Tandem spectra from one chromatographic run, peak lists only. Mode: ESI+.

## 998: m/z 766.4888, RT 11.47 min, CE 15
{361.8311, 67%}
{515.9895, 37%}
{537.6970, 53%}
{544.7507, 37%}
{576.5101, 44%}
{657.2011, 40%}
{668.0803, 40%}
{689.9139, 52%}
{698.3243, 36%}
{717.4493, 54%}
{717.9005, 54%}
{726.8500, 37%}
{736.7941, 47%}
{738.4589, 49%}
{738.4954, 50%}
{745.8073, 43%}
{746.1500, 88%}
{749.4632, 40%}
{755.9594, 40%}
{756.2790, 47%}
{756.4604, 40%}
{766.4933, 100%}

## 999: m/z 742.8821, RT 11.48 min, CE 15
{430.0842, 82%}
{446.5120, 100%}
{464.9555, 60%}
{555.6859, 77%}
{583.8708, 75%}
{588.5617, 59%}
{597.5322, 58%}
{650.5140, 80%}
{655.1243, 60%}
{656.7329, 53%}
{671.4225, 63%}
{684.4503, 54%}
{704.7443, 85%}
{711.9536, 60%}
{714.2556, 65%}
{718.9426, 64%}
{719.8311, 53%}
{722.8040, 65%}
{725.3516, 74%}
{725.4517, 98%}
{731.4478, 86%}
{739.7365, 55%}

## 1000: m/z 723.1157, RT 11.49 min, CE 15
{431.4823, 42%}
{447.3551, 39%}
{454.9824, 100%}
{465.2956, 55%}
{539.0046, 36%}
{571.3268, 50%}
{572.8755, 31%}
{574.1495, 53%}
{578.3594, 38%}
{580.0214, 54%}
{587.7230, 34%}
{600.2147, 36%}
{607.7126, 52%}
{621.0497, 37%}
{665.6041, 33%}
{699.0213, 34%}
{702.7287, 44%}
{703.0026, 42%}
{711.4604, 43%}
{712.0391, 58%}
{713.4402, 49%}
{723.1094, 75%}

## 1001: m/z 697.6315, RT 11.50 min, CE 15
{89.0607, 63%}
{359.7321, 78%}
{481.1868, 48%}
{494.3155, 44%}
{514.8106, 58%}
{536.8290, 63%}
{538.6497, 71%}
{546.9055, 67%}
{551.8270, 45%}
{562.3675, 57%}
{575.1115, 100%}
{580.8627, 52%}
{597.1788, 66%}
{607.7869, 50%}
{613.8784, 56%}
{619.9096, 78%}
{643.9114, 55%}
{663.7186, 64%}
{664.6217, 51%}
{672.7526, 53%}
{679.4517, 47%}
{682.7667, 91%}

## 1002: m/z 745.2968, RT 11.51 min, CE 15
{89.0606, 38%}
{213.1120, 40%}
{323.0289, 54%}
{477.9332, 62%}
{489.4662, 39%}
{507.3116, 52%}
{518.9904, 38%}
{529.9003, 41%}
{547.3369, 38%}
{552.1498, 34%}
{556.3304, 38%}
{607.3672, 37%}
{614.3942, 42%}
{616.0978, 57%}
{637.1986, 52%}
{650.8893, 39%}
{664.9081, 34%}
{678.7294, 100%}
{719.8748, 44%}
{735.4836, 51%}
{736.4645, 50%}
{740.4735, 36%}

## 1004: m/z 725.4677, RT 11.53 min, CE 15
{133.0863, 60%}
{271.1288, 45%}
{432.7695, 53%}
{435.0147, 46%}
{436.3959, 45%}
{523.5998, 63%}
{549.5252, 61%}
{570.1392, 46%}
{577.8538, 100%}
{582.9636, 60%}
{609.6412, 57%}
{617.6376, 52%}
{633.3926, 45%}
{685.4304, 55%}
{688.0878, 52%}
{690.6198, 48%}
{716.1503, 47%}
{721.2535, 67%}
{723.3518, 74%}
{723.5919, 48%}
{723.9530, 50%}
{725.4724, 53%}

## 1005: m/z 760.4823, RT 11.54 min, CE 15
{184.0730, 100%}
{436.2589, 28%}
{441.2699, 24%}
{536.7389, 23%}
{565.5464, 23%}
{609.0633, 23%}
{636.0680, 24%}
{694.2225, 26%}
{696.9910, 30%}
{703.2621, 29%}
{719.7164, 24%}
{726.4753, 30%}
{730.7876, 30%}
{731.4729, 27%}
{746.8687, 49%}
{747.6451, 23%}
{747.6722, 27%}
{751.4772, 44%}
{751.7062, 31%}
{754.2858, 32%}
{758.8072, 27%}
{760.4778, 57%}

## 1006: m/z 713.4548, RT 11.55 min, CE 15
{133.0869, 35%}
{450.6607, 54%}
{480.9548, 43%}
{562.5165, 38%}
{580.9725, 42%}
{596.6126, 43%}
{611.2364, 58%}
{631.4028, 68%}
{635.3958, 48%}
{636.3771, 41%}
{645.5899, 71%}
{654.3916, 31%}
{655.5740, 41%}
{659.1603, 51%}
{674.2117, 49%}
{677.9544, 38%}
{690.4148, 59%}
{690.5861, 39%}
{695.0948, 34%}
{702.7672, 38%}
{711.8812, 36%}
{713.4448, 100%}

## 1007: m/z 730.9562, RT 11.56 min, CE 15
{89.0607, 46%}
{410.2367, 40%}
{474.0074, 42%}
{507.3062, 49%}
{513.9169, 49%}
{558.8997, 67%}
{563.0961, 40%}
{570.3676, 39%}
{571.3669, 51%}
{594.6868, 56%}
{617.0969, 44%}
{620.3971, 55%}
{624.1581, 39%}
{626.0714, 41%}
{697.0565, 61%}
{701.7911, 41%}
{715.3668, 65%}
{716.8351, 100%}
{717.1180, 42%}
{719.6051, 39%}
{720.3501, 50%}
{720.8011, 40%}

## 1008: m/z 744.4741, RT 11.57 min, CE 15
{550.6666, 50%}
{555.0016, 41%}
{612.9769, 47%}
{617.2085, 48%}
{637.0551, 69%}
{645.4150, 60%}
{663.5316, 44%}
{695.4263, 48%}
{697.4470, 47%}
{706.1839, 45%}
{706.8054, 40%}
{707.3231, 58%}
{711.4598, 40%}
{712.4456, 42%}
{717.1082, 100%}
{717.5957, 61%}
{720.4773, 43%}
{727.3590, 75%}
{731.1263, 52%}
{731.4790, 45%}
{733.4652, 48%}
{735.9631, 77%}

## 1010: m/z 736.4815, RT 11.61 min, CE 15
{89.0622, 40%}
{471.0581, 48%}
{509.1733, 100%}
{518.3378, 55%}
{528.8293, 57%}
{574.6948, 75%}
{581.7031, 42%}
{601.5427, 44%}
{630.3742, 41%}
{645.7639, 46%}
{648.9693, 40%}
{658.2607, 50%}
{689.6694, 47%}
{701.4547, 53%}
{706.7173, 58%}
{707.3208, 43%}
{710.4642, 58%}
{724.1013, 49%}
{727.4904, 44%}
{729.4567, 79%}
{729.7659, 46%}
{729.8075, 42%}

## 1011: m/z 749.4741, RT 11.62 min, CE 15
{347.2184, 44%}
{395.0462, 58%}
{518.3278, 42%}
{533.5796, 51%}
{534.0385, 46%}
{569.7488, 48%}
{573.2023, 85%}
{630.6293, 56%}
{634.8566, 52%}
{660.3322, 48%}
{673.8557, 49%}
{677.0314, 100%}
{681.9343, 48%}
{696.2994, 44%}
{697.5991, 52%}
{699.2997, 86%}
{722.3073, 48%}
{731.1896, 52%}
{735.5756, 64%}
{736.4410, 43%}
{737.4258, 49%}
{739.0648, 42%}

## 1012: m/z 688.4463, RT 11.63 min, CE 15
{89.0582, 71%}
{213.1127, 56%}
{279.1253, 71%}
{281.2001, 59%}
{373.2203, 52%}
{433.2512, 63%}
{460.4838, 46%}
{476.9437, 96%}
{497.8235, 52%}
{518.6526, 63%}
{542.6162, 61%}
{566.3422, 54%}
{567.6797, 49%}
{571.1144, 100%}
{629.1435, 59%}
{642.3846, 58%}
{647.1516, 49%}
{655.8820, 64%}
{658.2041, 90%}
{658.5189, 61%}
{659.8229, 54%}
{678.2548, 69%}

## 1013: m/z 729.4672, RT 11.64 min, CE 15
{434.5321, 31%}
{498.4480, 41%}
{545.5967, 30%}
{574.9209, 35%}
{597.3674, 39%}
{598.4026, 30%}
{614.1016, 30%}
{636.0742, 38%}
{643.2324, 30%}
{656.3578, 62%}
{673.1666, 35%}
{682.1843, 32%}
{684.9112, 41%}
{687.4476, 52%}
{692.0726, 37%}
{708.7828, 55%}
{718.7825, 41%}
{719.4354, 33%}
{725.8022, 49%}
{726.6286, 32%}
{727.8750, 36%}
{729.4657, 100%}

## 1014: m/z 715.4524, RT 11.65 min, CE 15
{91.0651, 45%}
{426.2733, 46%}
{465.7666, 45%}
{471.4474, 68%}
{495.2986, 43%}
{527.5587, 44%}
{528.5049, 52%}
{594.1462, 61%}
{635.4118, 60%}
{656.2143, 96%}
{656.7943, 42%}
{676.7610, 96%}
{680.4259, 51%}
{699.4450, 60%}
{701.6886, 66%}
{702.4301, 61%}
{706.7802, 100%}
{709.9479, 48%}
{711.2460, 42%}
{712.0600, 59%}
{712.9025, 54%}
{715.4457, 74%}

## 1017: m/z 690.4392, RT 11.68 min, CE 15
{79.0985, 50%}
{87.0455, 87%}
{116.0826, 48%}
{133.0889, 50%}
{461.2625, 56%}
{476.2809, 52%}
{504.3078, 84%}
{543.6426, 77%}
{550.7526, 61%}
{560.7355, 49%}
{591.7048, 91%}
{603.9632, 61%}
{616.3692, 56%}
{620.3721, 51%}
{631.6794, 100%}
{635.7435, 65%}
{636.9002, 57%}
{662.4178, 60%}
{665.0228, 68%}
{676.4200, 55%}
{679.6363, 95%}
{688.0023, 89%}

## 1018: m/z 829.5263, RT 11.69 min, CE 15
{331.0917, 5%}
{331.0995, 13%}
{475.3027, 3%}
{540.0966, 4%}
{551.8548, 2%}
{575.3033, 9%}
{606.5716, 4%}
{618.5540, 3%}
{651.8080, 4%}
{676.2291, 3%}
{702.7587, 3%}
{769.8231, 2%}
{769.9990, 3%}
{790.6767, 3%}
{791.5916, 3%}
{796.9044, 2%}
{797.4885, 3%}
{797.6619, 3%}
{799.8120, 2%}
{817.6552, 3%}
{818.3340, 3%}
{829.5246, 100%}

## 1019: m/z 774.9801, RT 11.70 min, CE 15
{89.0612, 63%}
{133.0883, 54%}
{464.2902, 87%}
{480.4943, 100%}
{538.0011, 51%}
{538.8329, 85%}
{578.3483, 73%}
{585.3381, 49%}
{605.3911, 56%}
{606.2224, 63%}
{658.8330, 49%}
{680.0055, 49%}
{680.7911, 49%}
{713.5018, 60%}
{718.9376, 70%}
{741.4583, 60%}
{741.8755, 55%}
{742.7695, 65%}
{748.7901, 58%}
{750.0618, 87%}
{754.4651, 53%}
{774.9831, 56%}

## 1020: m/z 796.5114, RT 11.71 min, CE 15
{421.0085, 34%}
{453.0264, 39%}
{481.9464, 30%}
{561.3914, 40%}
{599.0352, 35%}
{608.3757, 26%}
{641.6024, 27%}
{659.8060, 29%}
{673.1555, 33%}
{720.3150, 26%}
{738.2070, 31%}
{761.4833, 27%}
{763.8799, 28%}
{772.1112, 30%}
{775.3367, 43%}
{781.0038, 27%}
{782.2977, 53%}
{786.8160, 63%}
{787.3130, 52%}
{787.9550, 36%}
{788.4539, 30%}
{796.5169, 100%}

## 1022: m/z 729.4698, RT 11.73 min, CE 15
{455.2874, 32%}
{522.9997, 32%}
{523.3350, 46%}
{546.0807, 54%}
{665.8208, 34%}
{672.7584, 33%}
{687.4402, 68%}
{689.1736, 32%}
{702.7184, 41%}
{703.3410, 100%}
{703.7760, 39%}
{704.6140, 55%}
{708.0084, 55%}
{709.0562, 34%}
{711.2693, 39%}
{715.8688, 68%}
{718.7308, 50%}
{721.8937, 46%}
{722.5945, 44%}
{723.6837, 33%}
{726.2376, 37%}
{729.4663, 48%}

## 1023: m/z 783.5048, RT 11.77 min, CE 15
{184.0753, 100%}
{435.6807, 50%}
{471.0402, 52%}
{510.7135, 54%}
{528.1708, 46%}
{534.9234, 49%}
{536.0014, 56%}
{660.0814, 59%}
{676.6768, 47%}
{688.2444, 56%}
{717.9639, 58%}
{724.6892, 49%}
{732.2815, 54%}
{741.7303, 60%}
{758.1462, 65%}
{759.2297, 56%}
{763.8278, 71%}
{769.9212, 48%}
{770.2651, 55%}
{770.2936, 46%}
{771.7750, 47%}
{783.5061, 71%}

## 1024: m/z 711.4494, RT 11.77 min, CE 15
{337.2186, 69%}
{428.0134, 61%}
{474.8111, 52%}
{488.9089, 53%}
{491.7794, 57%}
{497.0604, 60%}
{513.3062, 76%}
{517.3184, 52%}
{571.3325, 51%}
{574.3699, 69%}
{628.3884, 83%}
{652.4091, 75%}
{680.0771, 59%}
{682.6973, 64%}
{686.1588, 65%}
{687.7587, 50%}
{691.6256, 49%}
{696.8503, 57%}
{697.0494, 49%}
{702.5829, 75%}
{708.7911, 56%}
{711.4559, 100%}

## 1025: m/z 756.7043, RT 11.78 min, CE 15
{184.0754, 100%}
{251.1728, 18%}
{454.2725, 21%}
{503.0347, 18%}
{542.0084, 18%}
{589.1751, 25%}
{616.2068, 18%}
{617.1472, 16%}
{626.8566, 19%}
{629.3621, 24%}
{632.0405, 18%}
{661.2778, 34%}
{680.6158, 23%}
{683.8984, 20%}
{694.6178, 16%}
{708.7967, 28%}
{725.8170, 22%}
{726.2715, 17%}
{729.4591, 34%}
{741.5630, 19%}
{745.2997, 18%}
{752.4804, 18%}

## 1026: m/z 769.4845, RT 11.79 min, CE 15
{133.0889, 26%}
{395.4854, 23%}
{416.7433, 26%}
{417.2469, 27%}
{509.3315, 21%}
{570.6570, 24%}
{665.4307, 33%}
{681.0492, 28%}
{706.1846, 25%}
{708.1258, 25%}
{714.2632, 23%}
{732.4696, 23%}
{742.4441, 31%}
{745.5850, 23%}
{745.9512, 24%}
{747.3651, 21%}
{753.3599, 26%}
{757.9899, 36%}
{759.1955, 25%}
{764.9646, 24%}
{765.0888, 27%}
{769.4920, 100%}

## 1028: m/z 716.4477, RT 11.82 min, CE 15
{421.9655, 41%}
{445.7830, 40%}
{483.5477, 39%}
{505.2976, 41%}
{505.4908, 45%}
{519.2987, 50%}
{521.8602, 50%}
{543.3344, 50%}
{571.5559, 66%}
{605.4792, 39%}
{651.0700, 38%}
{659.6214, 42%}
{669.2170, 45%}
{689.1089, 41%}
{689.1524, 43%}
{692.1130, 73%}
{694.4380, 52%}
{696.9580, 40%}
{703.4381, 41%}
{703.9445, 41%}
{706.6026, 73%}
{716.4426, 100%}

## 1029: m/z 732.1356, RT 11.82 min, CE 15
{177.1146, 27%}
{413.6622, 100%}
{431.9153, 49%}
{461.2884, 29%}
{481.8049, 30%}
{487.8048, 35%}
{539.6562, 39%}
{548.3183, 27%}
{593.1111, 32%}
{609.9675, 38%}
{611.1573, 34%}
{612.8912, 42%}
{621.1011, 54%}
{662.4186, 30%}
{665.6261, 29%}
{678.1683, 28%}
{683.6696, 27%}
{697.0854, 34%}
{702.9338, 27%}
{706.1192, 54%}
{719.7231, 29%}
{723.4677, 70%}

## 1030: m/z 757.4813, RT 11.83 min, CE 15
{184.0752, 100%}
{387.9966, 29%}
{408.7572, 19%}
{424.2528, 23%}
{518.5494, 39%}
{537.3364, 21%}
{573.0770, 19%}
{616.3780, 29%}
{640.0659, 23%}
{656.2013, 25%}
{666.3964, 23%}
{677.2133, 18%}
{707.6365, 20%}
{717.9122, 19%}
{723.4468, 47%}
{724.1336, 20%}
{726.2695, 20%}
{726.6558, 18%}
{726.8789, 31%}
{728.7896, 25%}
{746.6483, 28%}
{757.4875, 22%}

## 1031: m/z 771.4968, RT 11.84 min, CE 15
{200.1400, 49%}
{345.2132, 43%}
{433.8616, 41%}
{468.2892, 48%}
{542.5347, 41%}
{555.1858, 49%}
{591.5724, 52%}
{637.1777, 44%}
{669.4167, 57%}
{672.1260, 48%}
{689.4191, 50%}
{702.0319, 52%}
{725.7481, 45%}
{746.6798, 71%}
{751.0322, 51%}
{753.6954, 49%}
{755.3533, 46%}
{757.4996, 85%}
{768.1354, 47%}
{769.7468, 53%}
{769.9026, 63%}
{771.4938, 100%}

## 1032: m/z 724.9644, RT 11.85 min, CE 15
{161.1184, 37%}
{435.2657, 36%}
{476.2916, 41%}
{529.3074, 43%}
{530.5240, 41%}
{535.3127, 65%}
{537.9917, 65%}
{565.5657, 40%}
{597.6960, 50%}
{619.8896, 100%}
{639.9003, 39%}
{643.3967, 34%}
{681.4276, 37%}
{689.0411, 50%}
{690.1478, 88%}
{696.9436, 34%}
{700.8223, 73%}
{700.9345, 37%}
{712.4421, 38%}
{714.4441, 51%}
{716.0103, 35%}
{718.1117, 50%}

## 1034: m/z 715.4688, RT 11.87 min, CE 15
{383.2355, 33%}
{424.9985, 55%}
{484.0880, 56%}
{496.3148, 41%}
{521.3132, 36%}
{524.8266, 35%}
{578.5755, 38%}
{637.4874, 36%}
{637.9496, 36%}
{659.7442, 39%}
{677.5751, 57%}
{678.3188, 52%}
{680.5939, 37%}
{690.6650, 100%}
{691.6057, 45%}
{693.4418, 37%}
{694.7402, 33%}
{696.4435, 58%}
{697.1839, 34%}
{703.1790, 46%}
{707.1877, 37%}
{708.4483, 36%}

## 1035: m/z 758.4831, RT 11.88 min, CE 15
{166.0656, 16%}
{184.0737, 100%}
{479.0471, 19%}
{494.7924, 16%}
{545.5045, 26%}
{554.4683, 35%}
{584.8715, 21%}
{592.7009, 19%}
{623.0468, 16%}
{625.9619, 22%}
{654.3882, 28%}
{668.4948, 18%}
{694.4587, 19%}
{706.9996, 17%}
{731.2093, 30%}
{744.6677, 17%}
{745.0424, 21%}
{750.3077, 18%}
{751.0253, 25%}
{752.2345, 31%}
{754.4627, 20%}
{758.4852, 92%}

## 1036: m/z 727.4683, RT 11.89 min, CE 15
{373.2400, 59%}
{439.9453, 61%}
{450.2833, 51%}
{504.5688, 56%}
{533.3342, 84%}
{544.7543, 56%}
{553.3628, 83%}
{575.3791, 50%}
{601.7598, 53%}
{606.9751, 68%}
{618.7388, 55%}
{632.1615, 90%}
{663.4194, 51%}
{685.9517, 53%}
{690.6807, 56%}
{697.6256, 59%}
{699.6116, 100%}
{704.8578, 67%}
{713.8830, 88%}
{715.4900, 62%}
{716.7769, 60%}
{720.4855, 95%}

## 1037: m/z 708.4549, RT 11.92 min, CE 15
{89.0594, 59%}
{381.7470, 52%}
{403.7454, 67%}
{447.2682, 51%}
{454.7687, 62%}
{456.0384, 100%}
{488.6923, 51%}
{512.0474, 45%}
{535.8064, 44%}
{580.8641, 46%}
{635.8210, 64%}
{640.7859, 71%}
{642.9072, 44%}
{650.7557, 49%}
{651.8305, 50%}
{688.2800, 84%}
{694.4525, 74%}
{697.0379, 55%}
{699.1026, 94%}
{699.4549, 94%}
{699.5270, 45%}
{708.4469, 51%}

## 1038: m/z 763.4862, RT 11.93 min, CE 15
{89.0606, 63%}
{177.1114, 58%}
{253.8363, 60%}
{287.8259, 98%}
{458.1435, 71%}
{472.4859, 83%}
{480.3164, 59%}
{487.5496, 100%}
{526.9609, 61%}
{553.3427, 73%}
{570.3419, 67%}
{570.5632, 65%}
{596.4943, 71%}
{640.1382, 71%}
{683.9128, 61%}
{684.1937, 73%}
{733.8652, 71%}
{745.3379, 82%}
{747.2158, 67%}
{751.7512, 65%}
{756.9164, 85%}
{761.8632, 62%}

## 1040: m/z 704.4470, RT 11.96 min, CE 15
{78.0689, 58%}
{288.1867, 58%}
{313.2025, 50%}
{486.3021, 81%}
{521.3275, 88%}
{526.8310, 57%}
{534.7921, 47%}
{556.6817, 63%}
{613.7762, 70%}
{633.0388, 55%}
{644.4104, 76%}
{653.4112, 66%}
{674.5862, 51%}
{680.0944, 45%}
{680.2888, 48%}
{685.1965, 54%}
{686.4212, 57%}
{690.8488, 57%}
{695.8497, 48%}
{697.9623, 48%}
{698.4176, 100%}
{704.4481, 71%}

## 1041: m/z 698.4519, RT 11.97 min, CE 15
{89.0609, 58%}
{398.2381, 52%}
{458.1138, 53%}
{461.9478, 49%}
{498.9778, 52%}
{508.8147, 51%}
{552.3487, 86%}
{575.8458, 58%}
{603.3610, 62%}
{621.7794, 54%}
{631.7097, 60%}
{640.7486, 62%}
{641.5987, 59%}
{659.0888, 51%}
{661.7396, 67%}
{665.4709, 51%}
{668.0285, 78%}
{669.9387, 56%}
{679.4247, 100%}
{680.7526, 53%}
{684.2640, 74%}
{685.9883, 71%}

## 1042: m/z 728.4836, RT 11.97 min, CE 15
{444.0221, 40%}
{494.0887, 43%}
{542.8420, 68%}
{544.0060, 47%}
{552.3249, 44%}
{556.1094, 47%}
{564.6965, 52%}
{571.3467, 42%}
{585.3641, 43%}
{589.1121, 47%}
{612.4095, 49%}
{623.6436, 46%}
{629.5989, 44%}
{644.2267, 51%}
{655.2296, 74%}
{689.4199, 100%}
{692.4345, 44%}
{699.5709, 50%}
{700.4406, 41%}
{704.3574, 53%}
{721.2249, 46%}
{722.0057, 54%}

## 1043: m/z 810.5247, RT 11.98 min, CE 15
{387.2371, 52%}
{499.9918, 58%}
{548.0529, 100%}
{557.5433, 53%}
{558.0050, 58%}
{569.3695, 69%}
{575.7196, 66%}
{589.8737, 61%}
{598.5885, 72%}
{637.3815, 97%}
{687.7674, 55%}
{712.1211, 99%}
{716.1981, 69%}
{719.1002, 72%}
{744.4496, 65%}
{781.1661, 62%}
{796.3212, 52%}
{798.6233, 53%}
{799.1686, 53%}
{800.7216, 51%}
{804.5205, 51%}
{808.0114, 52%}

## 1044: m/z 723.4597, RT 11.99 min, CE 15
{473.4761, 52%}
{540.3407, 43%}
{566.9830, 43%}
{572.5226, 58%}
{596.2764, 42%}
{601.2358, 62%}
{604.5547, 58%}
{623.3879, 42%}
{623.5529, 82%}
{628.3915, 67%}
{642.1964, 69%}
{655.4111, 73%}
{660.4055, 50%}
{671.4329, 53%}
{681.4006, 50%}
{682.2719, 42%}
{684.0052, 52%}
{684.0995, 61%}
{698.4349, 62%}
{708.8528, 75%}
{711.7653, 57%}
{723.4554, 100%}

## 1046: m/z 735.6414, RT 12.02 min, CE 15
{89.0600, 38%}
{360.1221, 45%}
{419.1525, 43%}
{453.2988, 48%}
{519.6962, 50%}
{540.6048, 39%}
{562.8514, 45%}
{589.5736, 40%}
{629.1661, 44%}
{671.2347, 45%}
{695.1765, 45%}
{707.1722, 45%}
{711.1358, 83%}
{715.6654, 51%}
{720.5557, 41%}
{720.8373, 99%}
{722.2028, 40%}
{723.4172, 46%}
{723.5315, 48%}
{726.6346, 55%}
{732.4730, 100%}
{733.7400, 61%}

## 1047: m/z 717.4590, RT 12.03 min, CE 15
{332.7882, 30%}
{416.9988, 31%}
{424.8271, 39%}
{431.6567, 47%}
{474.2896, 30%}
{491.2858, 44%}
{498.2927, 30%}
{529.6927, 30%}
{591.9426, 61%}
{614.7347, 30%}
{637.9848, 36%}
{645.3962, 38%}
{659.0122, 52%}
{659.9060, 32%}
{676.4390, 100%}
{697.7213, 32%}
{699.0573, 60%}
{704.2354, 40%}
{710.1035, 47%}
{710.9903, 33%}
{714.0642, 42%}
{717.4489, 67%}

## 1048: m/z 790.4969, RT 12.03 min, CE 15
{59.0502, 65%}
{201.1343, 72%}
{356.7264, 72%}
{427.5132, 52%}
{462.2945, 60%}
{483.5010, 76%}
{557.6903, 58%}
{650.6596, 51%}
{708.7656, 50%}
{721.8587, 52%}
{723.4688, 53%}
{740.2097, 53%}
{759.5013, 84%}
{761.2814, 97%}
{762.5002, 70%}
{764.9799, 98%}
{771.5527, 60%}
{773.5040, 55%}
{778.8848, 67%}
{780.3500, 88%}
{783.4827, 72%}
{784.2973, 100%}

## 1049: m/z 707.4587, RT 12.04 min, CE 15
{89.0613, 29%}
{358.8750, 35%}
{456.2877, 44%}
{492.9669, 47%}
{493.7961, 35%}
{550.3251, 37%}
{571.8586, 35%}
{578.1109, 33%}
{598.1663, 100%}
{603.5341, 29%}
{603.6210, 33%}
{617.1947, 50%}
{630.7982, 38%}
{631.2167, 50%}
{633.2060, 35%}
{644.6884, 35%}
{653.6006, 43%}
{660.4086, 32%}
{665.6182, 35%}
{672.9268, 42%}
{694.4454, 49%}
{695.2617, 45%}

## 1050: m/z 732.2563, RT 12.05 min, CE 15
{133.0850, 60%}
{243.1527, 50%}
{431.2561, 54%}
{476.0428, 45%}
{524.4980, 39%}
{573.1103, 42%}
{582.6129, 44%}
{588.1977, 38%}
{642.9716, 63%}
{651.4053, 59%}
{666.4078, 43%}
{690.6781, 43%}
{697.1993, 52%}
{697.4329, 52%}
{704.7939, 46%}
{707.4338, 100%}
{709.8256, 65%}
{710.9371, 53%}
{718.5441, 76%}
{718.9434, 53%}
{722.4908, 65%}
{732.2645, 96%}

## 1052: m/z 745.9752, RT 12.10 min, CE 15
{200.0994, 59%}
{336.2135, 58%}
{443.2103, 58%}
{480.3102, 62%}
{497.3040, 73%}
{508.4642, 61%}
{589.7609, 100%}
{620.4121, 84%}
{621.3898, 68%}
{666.0704, 88%}
{668.6777, 66%}
{677.4285, 63%}
{685.8199, 79%}
{705.3821, 63%}
{706.6069, 90%}
{715.1453, 80%}
{715.9462, 74%}
{725.7892, 67%}
{727.5612, 69%}
{730.3896, 95%}
{733.8193, 75%}
{739.9543, 78%}

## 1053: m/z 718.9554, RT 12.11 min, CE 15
{89.0604, 54%}
{346.9716, 63%}
{417.2470, 64%}
{450.7711, 55%}
{457.7732, 49%}
{580.1672, 100%}
{625.7310, 63%}
{629.1479, 50%}
{650.3862, 51%}
{651.3969, 54%}
{651.4406, 60%}
{669.9838, 60%}
{681.9163, 50%}
{689.9280, 63%}
{692.2601, 53%}
{694.4206, 56%}
{694.6812, 52%}
{696.5894, 56%}
{706.2980, 67%}
{707.9858, 59%}
{709.9340, 58%}
{714.8516, 95%}

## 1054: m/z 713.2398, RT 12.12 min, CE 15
{483.9477, 51%}
{508.0655, 47%}
{526.1116, 53%}
{549.3048, 92%}
{591.6017, 58%}
{603.7151, 89%}
{607.7103, 52%}
{616.8930, 47%}
{641.7434, 66%}
{647.0700, 53%}
{651.3981, 61%}
{663.6925, 100%}
{664.5275, 75%}
{669.6558, 48%}
{680.1456, 51%}
{682.9198, 48%}
{685.5087, 63%}
{696.7383, 51%}
{699.4343, 75%}
{699.7379, 73%}
{705.0952, 57%}
{711.6608, 88%}

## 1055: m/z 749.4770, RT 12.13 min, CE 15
{89.0605, 45%}
{416.7452, 54%}
{469.2933, 41%}
{502.1555, 73%}
{521.8224, 46%}
{524.1431, 45%}
{567.9134, 67%}
{584.5499, 44%}
{631.0603, 73%}
{631.7164, 38%}
{644.8466, 38%}
{686.2263, 55%}
{688.4256, 49%}
{692.2640, 42%}
{694.4405, 59%}
{694.6637, 49%}
{709.1205, 41%}
{712.2281, 41%}
{726.3109, 39%}
{728.6991, 55%}
{740.1766, 81%}
{740.8069, 100%}

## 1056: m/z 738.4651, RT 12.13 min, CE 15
{177.1080, 69%}
{436.2811, 96%}
{444.4088, 62%}
{460.9416, 66%}
{534.1555, 62%}
{560.7590, 61%}
{562.3634, 61%}
{587.6118, 58%}
{592.3592, 64%}
{621.9962, 73%}
{622.9532, 87%}
{646.7238, 66%}
{667.4124, 88%}
{673.8908, 100%}
{679.7776, 74%}
{710.4905, 92%}
{712.4957, 64%}
{714.6096, 100%}
{722.8063, 60%}
{725.7307, 85%}
{726.2814, 61%}
{732.3370, 87%}

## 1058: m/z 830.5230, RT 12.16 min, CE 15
{560.8435, 44%}
{606.5307, 38%}
{682.8412, 39%}
{747.8251, 68%}
{764.2513, 34%}
{771.3519, 47%}
{772.8298, 43%}
{786.4976, 40%}
{789.3682, 39%}
{792.1836, 75%}
{792.4339, 82%}
{794.1472, 44%}
{794.7947, 34%}
{795.4903, 50%}
{804.8365, 55%}
{809.9189, 37%}
{811.3983, 41%}
{813.0058, 34%}
{819.5077, 43%}
{821.4958, 58%}
{821.7849, 45%}
{830.5251, 100%}

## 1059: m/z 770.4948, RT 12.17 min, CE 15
{389.6887, 39%}
{443.0230, 58%}
{453.2816, 47%}
{511.3254, 58%}
{529.3173, 57%}
{534.4811, 41%}
{543.3270, 38%}
{548.8583, 41%}
{601.4688, 100%}
{606.0565, 44%}
{633.2003, 48%}
{640.4088, 47%}
{676.6664, 87%}
{706.9279, 42%}
{711.0695, 44%}
{727.0538, 54%}
{731.4606, 49%}
{746.6005, 37%}
{748.5723, 39%}
{753.2236, 42%}
{757.3981, 62%}
{768.4941, 44%}

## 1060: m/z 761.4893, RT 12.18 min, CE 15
{165.0988, 46%}
{426.2668, 52%}
{519.3185, 41%}
{538.1945, 50%}
{570.1356, 61%}
{588.0262, 41%}
{594.5142, 100%}
{621.3770, 57%}
{628.4000, 58%}
{641.3948, 40%}
{659.4094, 43%}
{673.4250, 80%}
{681.8092, 48%}
{702.4279, 88%}
{743.7205, 71%}
{745.7970, 52%}
{747.9764, 43%}
{750.3020, 46%}
{752.4822, 46%}
{755.7238, 67%}
{759.9165, 49%}
{761.4881, 48%}

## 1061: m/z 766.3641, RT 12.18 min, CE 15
{89.0604, 42%}
{417.2518, 49%}
{468.3159, 40%}
{489.3086, 42%}
{496.4954, 48%}
{534.5001, 42%}
{568.5211, 50%}
{610.8782, 37%}
{629.5247, 88%}
{637.2724, 40%}
{659.1665, 37%}
{673.9446, 33%}
{732.8300, 39%}
{735.0627, 42%}
{742.9542, 42%}
{745.4069, 48%}
{747.3580, 57%}
{750.3256, 86%}
{750.7420, 39%}
{754.7355, 35%}
{757.4799, 44%}
{757.5660, 100%}

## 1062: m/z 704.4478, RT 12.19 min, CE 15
{115.1117, 37%}
{133.0859, 34%}
{177.1140, 36%}
{217.1224, 51%}
{431.9161, 35%}
{439.2680, 45%}
{447.2515, 42%}
{493.6548, 43%}
{517.0980, 38%}
{526.0890, 42%}
{567.2209, 43%}
{567.3304, 47%}
{568.9437, 41%}
{601.3843, 54%}
{609.5889, 41%}
{639.2912, 40%}
{665.6859, 46%}
{683.8774, 100%}
{685.7646, 34%}
{686.3237, 39%}
{701.4473, 56%}
{704.4453, 41%}

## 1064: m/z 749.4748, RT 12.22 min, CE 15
{188.8478, 71%}
{248.1581, 53%}
{323.1962, 100%}
{491.3143, 59%}
{536.9927, 63%}
{558.0314, 48%}
{598.1689, 51%}
{602.1711, 58%}
{613.5397, 47%}
{675.0732, 54%}
{683.2251, 58%}
{688.9776, 54%}
{712.4462, 59%}
{714.9056, 50%}
{716.1218, 66%}
{717.2590, 49%}
{735.6460, 62%}
{736.0440, 76%}
{740.4544, 61%}
{740.6228, 57%}
{740.7296, 59%}
{746.4807, 47%}

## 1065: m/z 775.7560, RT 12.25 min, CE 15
{274.1721, 42%}
{312.1956, 42%}
{316.1896, 65%}
{331.1896, 56%}
{371.2360, 43%}
{533.3366, 42%}
{640.5438, 44%}
{650.9052, 45%}
{673.4093, 61%}
{680.4327, 42%}
{685.2448, 64%}
{691.4263, 45%}
{699.4343, 43%}
{709.8302, 43%}
{728.6749, 42%}
{730.6519, 41%}
{746.0436, 59%}
{747.4781, 65%}
{750.4512, 100%}
{750.4788, 51%}
{750.9715, 72%}
{762.4564, 68%}

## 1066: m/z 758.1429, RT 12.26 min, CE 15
{184.0739, 100%}
{465.2906, 27%}
{510.3155, 24%}
{536.3161, 31%}
{537.5703, 33%}
{554.5507, 32%}
{560.3640, 23%}
{577.3539, 32%}
{600.7209, 23%}
{603.9848, 26%}
{609.1928, 24%}
{627.6069, 25%}
{632.8926, 37%}
{634.7353, 40%}
{659.5598, 22%}
{674.3898, 30%}
{723.6538, 30%}
{727.9246, 25%}
{737.4615, 30%}
{741.8065, 23%}
{747.6433, 43%}
{758.1417, 55%}

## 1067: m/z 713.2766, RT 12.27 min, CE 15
{322.6880, 55%}
{423.2680, 57%}
{475.2856, 77%}
{486.2643, 61%}
{497.3047, 56%}
{506.7893, 64%}
{509.2922, 57%}
{525.9765, 49%}
{556.3376, 51%}
{561.3663, 78%}
{621.7825, 61%}
{632.2462, 68%}
{639.7339, 58%}
{659.0264, 100%}
{659.8069, 57%}
{659.8207, 81%}
{685.5818, 59%}
{699.2625, 67%}
{701.3724, 56%}
{702.6456, 51%}
{706.2071, 53%}
{709.5030, 67%}

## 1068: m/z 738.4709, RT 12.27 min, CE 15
{405.8448, 58%}
{439.5096, 49%}
{486.4992, 73%}
{537.5244, 52%}
{547.3459, 100%}
{570.3801, 43%}
{607.8608, 47%}
{637.7288, 51%}
{647.4019, 53%}
{658.3974, 51%}
{658.8962, 43%}
{662.7168, 49%}
{665.6796, 41%}
{689.7234, 47%}
{695.4142, 52%}
{703.8116, 49%}
{719.7951, 56%}
{722.8508, 54%}
{725.2408, 53%}
{725.7908, 58%}
{727.2236, 43%}
{738.4633, 68%}

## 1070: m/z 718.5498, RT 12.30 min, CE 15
{486.5569, 63%}
{506.7960, 43%}
{533.3273, 42%}
{538.1732, 79%}
{583.1228, 63%}
{589.8895, 43%}
{597.6393, 42%}
{611.3725, 100%}
{615.5836, 41%}
{625.5695, 44%}
{629.9086, 43%}
{632.3863, 68%}
{663.6716, 63%}
{668.4147, 37%}
{677.7288, 45%}
{677.9380, 43%}
{681.9325, 45%}
{683.1040, 52%}
{691.6405, 41%}
{694.9340, 38%}
{697.4324, 42%}
{713.7953, 43%}

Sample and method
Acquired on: Waters SYNAPT G2-S
